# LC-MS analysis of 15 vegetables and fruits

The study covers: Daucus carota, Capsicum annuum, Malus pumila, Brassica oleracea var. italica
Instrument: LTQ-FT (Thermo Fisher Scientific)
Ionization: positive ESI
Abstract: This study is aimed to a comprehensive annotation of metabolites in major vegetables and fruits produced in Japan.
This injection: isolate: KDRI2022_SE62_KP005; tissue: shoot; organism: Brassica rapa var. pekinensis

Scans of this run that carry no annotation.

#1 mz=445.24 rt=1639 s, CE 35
203.11 / 1.00, 427.16 / 0.75, 287.20 / 0.73, 269.07 / 0.47, 157.92 / 0.25, 330.06 / 0.19, 312.21 / 0.19, 252.12 / 0.19, 270.16 / 0.14, 226.04 / 0.12, 375.16 / 0.12, 186.23 / 0.09, 382.28 / 0.08, 297.18 / 0.08, 213.00 / 0.07, 227.11 / 0.07, 427.96 / 0.06, 172.06 / 0.06, 435.95 / 0.05, 231.13 / 0.05, 326.14 / 0.05, 280.05 / 0.05, 242.86 / 0.05, 339.12 / 0.05, 383.16 / 0.05, 244.11 / 0.05, 437.32 / 0.04, 251.03 / 0.04

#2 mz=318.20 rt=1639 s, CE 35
198.97 / 1.00, 300.16 / 0.77, 171.05 / 0.12, 185.02 / 0.06, 148.03 / 0.04, 308.67 / 0.03, 213.05 / 0.03, 157.03 / 0.02, 146.87 / 0.02, 312.11 / 0.02, 205.03 / 0.02, 258.00 / 0.01, 307.19 / 0.01, 298.64 / 0.01, 254.14 / 0.01, 305.56 / 0.01, 129.96 / 0.01, 309.37 / 0.01

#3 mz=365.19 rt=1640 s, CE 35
320.08 / 1.00, 302.00 / 0.69, 202.94 / 0.25, 319.33 / 0.13, 347.10 / 0.08, 303.19 / 0.07, 283.93 / 0.04, 356.03 / 0.04, 330.06 / 0.02, 348.09 / 0.02, 184.91 / 0.02, 352.48 / 0.02, 358.95 / 0.01

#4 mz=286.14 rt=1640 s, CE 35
139.96 / 1.00, 268.00 / 0.96, 250.08 / 0.31, 128.90 / 0.29, 123.92 / 0.23, 146.99 / 0.16, 111.93 / 0.16, 269.09 / 0.15, 182.02 / 0.11, 240.03 / 0.10, 226.03 / 0.06, 248.13 / 0.04, 115.99 / 0.04, 129.94 / 0.03, 122.16 / 0.03, 156.99 / 0.03, 197.11 / 0.02, 105.96 / 0.02, 276.95 / 0.02, 243.18 / 0.02, 123.22 / 0.02, 100.98 / 0.02, 189.13 / 0.02, 108.86 / 0.02, 153.02 / 0.02, 168.93 / 0.01, 270.52 / 0.01, 154.02 / 0.01

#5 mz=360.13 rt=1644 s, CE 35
180.89 / 1.00, 342.66 / 0.14, 134.87 / 0.12, 341.91 / 0.10, 162.97 / 0.09, 116.82 / 0.05, 146.98 / 0.02, 285.09 / 0.02, 336.73 / 0.02, 230.93 / 0.02, 351.06 / 0.02, 198.00 / 0.02, 314.28 / 0.01, 353.75 / 0.01

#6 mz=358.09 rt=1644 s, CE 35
313.07 / 1.00, 281.63 / 0.70, 348.41 / 0.62, 339.98 / 0.38, 351.73 / 0.37, 352.54 / 0.28, 349.30 / 0.19, 349.92 / 0.16, 270.12 / 0.16, 242.05 / 0.13, 334.45 / 0.12, 207.32 / 0.11, 150.92 / 0.11, 322.04 / 0.11, 320.23 / 0.10, 312.30 / 0.10, 330.19 / 0.10, 283.15 / 0.10, 229.10 / 0.10, 341.10 / 0.09, 339.07 / 0.09, 129.02 / 0.09, 169.09 / 0.09, 147.03 / 0.08, 313.92 / 0.08, 130.22 / 0.08, 344.02 / 0.08, 215.63 / 0.07

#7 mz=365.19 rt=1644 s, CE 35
319.96 / 1.00, 302.09 / 0.67, 203.05 / 0.20, 303.15 / 0.05, 347.07 / 0.04, 356.01 / 0.04, 185.05 / 0.02, 358.78 / 0.02, 348.16 / 0.02, 283.85 / 0.02, 300.86 / 0.01

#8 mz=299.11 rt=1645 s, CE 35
235.01 / 1.00, 119.87 / 0.04, 167.00 / 0.03, 281.07 / 0.02, 166.02 / 0.01, 217.11 / 0.01, 292.87 / 0.01

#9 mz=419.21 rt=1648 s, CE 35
401.09 / 1.00, 311.94 / 0.80, 330.03 / 0.43, 383.16 / 0.30, 294.10 / 0.29, 189.09 / 0.25, 285.92 / 0.15, 230.95 / 0.05, 268.09 / 0.05, 354.70 / 0.04, 213.11 / 0.03, 306.16 / 0.02, 266.03 / 0.02, 408.26 / 0.02, 140.01 / 0.01, 286.99 / 0.01, 257.37 / 0.01, 185.01 / 0.01

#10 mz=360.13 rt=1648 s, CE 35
180.87 / 1.00, 342.42 / 0.28, 134.84 / 0.10, 162.99 / 0.07, 347.92 / 0.04, 116.98 / 0.04, 350.86 / 0.03, 147.01 / 0.03, 354.05 / 0.02, 315.00 / 0.02, 231.10 / 0.02, 303.67 / 0.01, 314.09 / 0.01, 332.60 / 0.01, 130.06 / 0.01, 336.66 / 0.01, 351.72 / 0.01, 181.99 / 0.01

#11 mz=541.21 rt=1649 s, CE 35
379.22 / 1.00, 520.48 / 0.94, 362.08 / 0.30, 523.11 / 0.18, 361.24 / 0.13, 529.21 / 0.10, 183.93 / 0.07, 179.03 / 0.04, 526.47 / 0.03, 155.98 / 0.03, 387.66 / 0.03, 461.13 / 0.03, 473.62 / 0.03, 507.48 / 0.02, 202.99 / 0.02, 341.13 / 0.02, 183.01 / 0.02, 453.28 / 0.02, 514.68 / 0.02, 412.05 / 0.02, 531.57 / 0.02, 421.18 / 0.02, 173.25 / 0.01, 532.74 / 0.01, 443.23 / 0.01, 399.33 / 0.01, 533.60 / 0.01

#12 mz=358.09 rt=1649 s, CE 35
351.67 / 1.00, 313.12 / 0.78, 348.83 / 0.55, 281.66 / 0.36, 340.16 / 0.33, 151.02 / 0.30, 346.55 / 0.27, 312.45 / 0.26, 345.62 / 0.23, 352.64 / 0.22, 129.06 / 0.21, 196.10 / 0.16, 230.02 / 0.15, 186.11 / 0.15, 300.20 / 0.12, 244.11 / 0.11, 339.53 / 0.11, 228.77 / 0.11, 319.94 / 0.10, 247.18 / 0.10, 298.05 / 0.10, 211.22 / 0.10, 335.93 / 0.09, 238.52 / 0.09, 342.43 / 0.09, 308.58 / 0.09, 328.50 / 0.09, 160.96 / 0.08

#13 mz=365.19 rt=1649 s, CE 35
319.92 / 1.00, 302.02 / 0.67, 202.97 / 0.07, 347.14 / 0.04, 284.04 / 0.03, 303.10 / 0.02, 184.94 / 0.01

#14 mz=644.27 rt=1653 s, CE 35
324.90 / 1.00, 626.75 / 0.08, 611.52 / 0.07, 604.19 / 0.07, 307.96 / 0.06, 608.15 / 0.06, 634.90 / 0.04, 599.46 / 0.04, 529.27 / 0.04, 325.59 / 0.04, 610.34 / 0.04, 413.22 / 0.03, 530.10 / 0.03, 600.78 / 0.03, 335.19 / 0.02, 493.13 / 0.02, 343.22 / 0.02, 500.46 / 0.02, 625.99 / 0.02, 306.98 / 0.02, 383.57 / 0.01, 399.17 / 0.01, 497.30 / 0.01, 547.47 / 0.01, 302.13 / 0.01, 390.01 / 0.01, 212.02 / 0.01

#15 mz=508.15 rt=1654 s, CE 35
225.00 / 1.00, 346.02 / 0.55, 386.67 / 0.14, 345.41 / 0.14, 207.05 / 0.14, 284.10 / 0.09, 182.87 / 0.08, 368.97 / 0.05, 180.99 / 0.03, 498.65 / 0.03, 489.78 / 0.02, 495.00 / 0.02, 174.83 / 0.02, 463.14 / 0.01, 166.05 / 0.01, 464.15 / 0.01, 451.16 / 0.01, 499.34 / 0.01

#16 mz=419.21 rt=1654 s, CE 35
401.10 / 1.00, 312.01 / 0.84, 330.15 / 0.35, 383.19 / 0.34, 294.08 / 0.26, 189.07 / 0.24, 286.08 / 0.08, 355.00 / 0.05, 231.06 / 0.05, 265.99 / 0.04, 407.51 / 0.03, 212.98 / 0.02, 408.15 / 0.02, 302.18 / 0.02, 404.29 / 0.02, 271.98 / 0.02, 219.06 / 0.02, 337.62 / 0.02, 375.32 / 0.01, 409.34 / 0.01, 313.23 / 0.01, 410.35 / 0.01, 299.99 / 0.01, 247.02 / 0.01, 360.75 / 0.01, 320.91 / 0.01, 316.89 / 0.01

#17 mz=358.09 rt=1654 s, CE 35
160.91 / 1.00, 312.19 / 0.86, 341.05 / 0.77, 202.05 / 0.70, 340.24 / 0.63, 345.97 / 0.62, 128.96 / 0.54, 281.68 / 0.54, 247.10 / 0.50, 215.07 / 0.49, 229.98 / 0.44, 313.06 / 0.44, 244.06 / 0.43, 337.10 / 0.43, 151.04 / 0.41, 309.19 / 0.39, 170.10 / 0.37, 348.73 / 0.32, 147.04 / 0.29, 195.99 / 0.29, 197.80 / 0.28, 346.82 / 0.24, 330.13 / 0.22, 297.93 / 0.21, 343.18 / 0.20, 347.80 / 0.20, 212.04 / 0.19, 352.67 / 0.19

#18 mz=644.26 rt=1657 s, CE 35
324.94 / 1.00, 307.88 / 0.12, 625.95 / 0.04, 305.57 / 0.03, 516.50 / 0.02, 342.12 / 0.01, 397.16 / 0.01, 493.20 / 0.01, 335.65 / 0.01, 346.41 / 0.01, 262.18 / 0.01, 580.39 / 0.01, 337.47 / 0.01

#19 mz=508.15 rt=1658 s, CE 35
225.08 / 1.00, 345.79 / 0.70, 206.99 / 0.15, 284.06 / 0.10, 386.58 / 0.09, 490.15 / 0.08, 183.02 / 0.07, 387.18 / 0.06, 369.00 / 0.05, 454.41 / 0.03, 444.19 / 0.03, 301.42 / 0.02, 181.01 / 0.01, 445.50 / 0.01, 485.00 / 0.01, 501.47 / 0.01, 448.30 / 0.01

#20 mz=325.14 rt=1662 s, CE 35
268.12 / 1.00, 307.76 / 0.74, 145.93 / 0.71, 269.16 / 0.19, 212.02 / 0.04, 306.43 / 0.02

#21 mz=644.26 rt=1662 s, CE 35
324.92 / 1.00, 307.72 / 0.27, 626.16 / 0.13, 608.73 / 0.10, 556.08 / 0.07, 473.41 / 0.06, 634.34 / 0.05, 562.29 / 0.05, 513.01 / 0.04, 609.84 / 0.04, 578.18 / 0.03, 319.57 / 0.03, 522.40 / 0.02, 550.06 / 0.02, 298.41 / 0.02, 351.19 / 0.02, 514.18 / 0.02, 264.72 / 0.02, 529.72 / 0.02, 572.55 / 0.02, 335.16 / 0.02, 569.16 / 0.02, 584.06 / 0.01, 226.26 / 0.01, 397.75 / 0.01, 627.72 / 0.01, 636.71 / 0.01, 320.24 / 0.01

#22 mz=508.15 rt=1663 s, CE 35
225.05 / 1.00, 345.86 / 0.69, 387.05 / 0.20, 207.07 / 0.18, 284.17 / 0.12, 369.08 / 0.09, 490.10 / 0.08, 379.09 / 0.05, 182.97 / 0.05, 498.30 / 0.04, 420.78 / 0.03, 470.52 / 0.03, 499.03 / 0.03, 440.34 / 0.03, 458.51 / 0.03, 490.93 / 0.02, 306.55 / 0.02, 413.33 / 0.02, 258.17 / 0.02, 286.23 / 0.02, 333.12 / 0.02, 180.93 / 0.02, 310.29 / 0.02, 400.21 / 0.01, 205.01 / 0.01, 339.16 / 0.01, 374.16 / 0.01, 415.44 / 0.01

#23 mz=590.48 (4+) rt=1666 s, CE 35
557.80 / 1.00, 720.32 / 0.61, 581.92 / 0.28, 749.39 / 0.19, 562.28 / 0.09, 701.30 / 0.09, 572.26 / 0.07, 682.40 / 0.04, 579.06 / 0.03, 560.95 / 0.03, 553.48 / 0.03, 576.55 / 0.02, 577.51 / 0.02, 644.51 / 0.02, 558.89 / 0.02, 645.12 / 0.02, 747.23 / 0.02, 183.96 / 0.02, 702.13 / 0.01, 743.03 / 0.01

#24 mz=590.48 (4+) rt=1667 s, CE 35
557.81 / 1.00, 720.30 / 0.41, 582.02 / 0.32, 749.19 / 0.12, 721.09 / 0.11, 562.28 / 0.09, 749.85 / 0.08, 701.67 / 0.07, 572.15 / 0.06, 700.99 / 0.04, 579.07 / 0.03, 577.20 / 0.03, 644.55 / 0.03, 682.18 / 0.03, 576.11 / 0.02, 577.84 / 0.01, 743.20 / 0.01, 714.31 / 0.01, 714.98 / 0.01, 574.89 / 0.01

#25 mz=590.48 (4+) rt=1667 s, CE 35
557.75 / 1.00, 720.33 / 0.56, 581.83 / 0.29, 749.30 / 0.17, 701.29 / 0.11, 562.27 / 0.09, 560.66 / 0.06, 572.14 / 0.05, 682.32 / 0.04, 577.25 / 0.03, 644.54 / 0.03, 714.42 / 0.02, 184.04 / 0.02, 743.12 / 0.02, 576.45 / 0.02, 747.11 / 0.02, 559.36 / 0.01, 376.23 / 0.01, 553.47 / 0.01, 540.45 / 0.01, 578.81 / 0.01, 771.51 / 0.01

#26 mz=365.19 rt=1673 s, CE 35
319.98 / 1.00, 302.00 / 0.65, 284.04 / 0.04, 203.02 / 0.03, 347.18 / 0.02, 348.17 / 0.01

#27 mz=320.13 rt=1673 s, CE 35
302.05 / 1.00, 284.01 / 0.17, 200.93 / 0.06, 158.03 / 0.05, 139.99 / 0.05, 311.10 / 0.05, 314.50 / 0.04, 313.66 / 0.02, 202.84 / 0.02, 266.09 / 0.02, 302.84 / 0.02, 311.99 / 0.02, 308.66 / 0.02, 306.71 / 0.02, 179.06 / 0.01, 207.82 / 0.01, 147.12 / 0.01

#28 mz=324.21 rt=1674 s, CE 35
268.15 / 1.00, 307.09 / 0.04, 212.12 / 0.04, 315.36 / 0.01, 318.38 / 0.01, 306.00 / 0.01

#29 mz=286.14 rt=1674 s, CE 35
139.90 / 1.00, 268.01 / 0.82, 128.97 / 0.29, 111.93 / 0.20, 240.02 / 0.19, 147.00 / 0.18, 250.02 / 0.14, 168.90 / 0.14, 269.14 / 0.14, 215.12 / 0.12, 123.88 / 0.10, 244.10 / 0.05, 182.02 / 0.05, 226.03 / 0.04, 130.00 / 0.03, 140.96 / 0.03, 156.99 / 0.03, 100.88 / 0.03, 243.08 / 0.03, 258.13 / 0.02, 280.30 / 0.02, 196.97 / 0.02, 279.65 / 0.02, 122.99 / 0.01, 225.00 / 0.01, 122.07 / 0.01

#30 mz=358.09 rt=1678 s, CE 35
351.39 / 1.00, 352.06 / 0.55, 340.03 / 0.47, 347.01 / 0.41, 268.17 / 0.30, 230.02 / 0.24, 214.87 / 0.23, 346.11 / 0.23, 298.02 / 0.22, 244.03 / 0.21, 128.81 / 0.20, 272.47 / 0.19, 348.24 / 0.18, 283.08 / 0.17, 195.84 / 0.17, 322.50 / 0.15, 247.05 / 0.13, 270.29 / 0.13, 295.13 / 0.12, 201.93 / 0.12, 312.06 / 0.11, 312.99 / 0.11, 161.04 / 0.11, 170.06 / 0.10, 340.97 / 0.09, 212.09 / 0.08, 234.86 / 0.08, 302.24 / 0.08
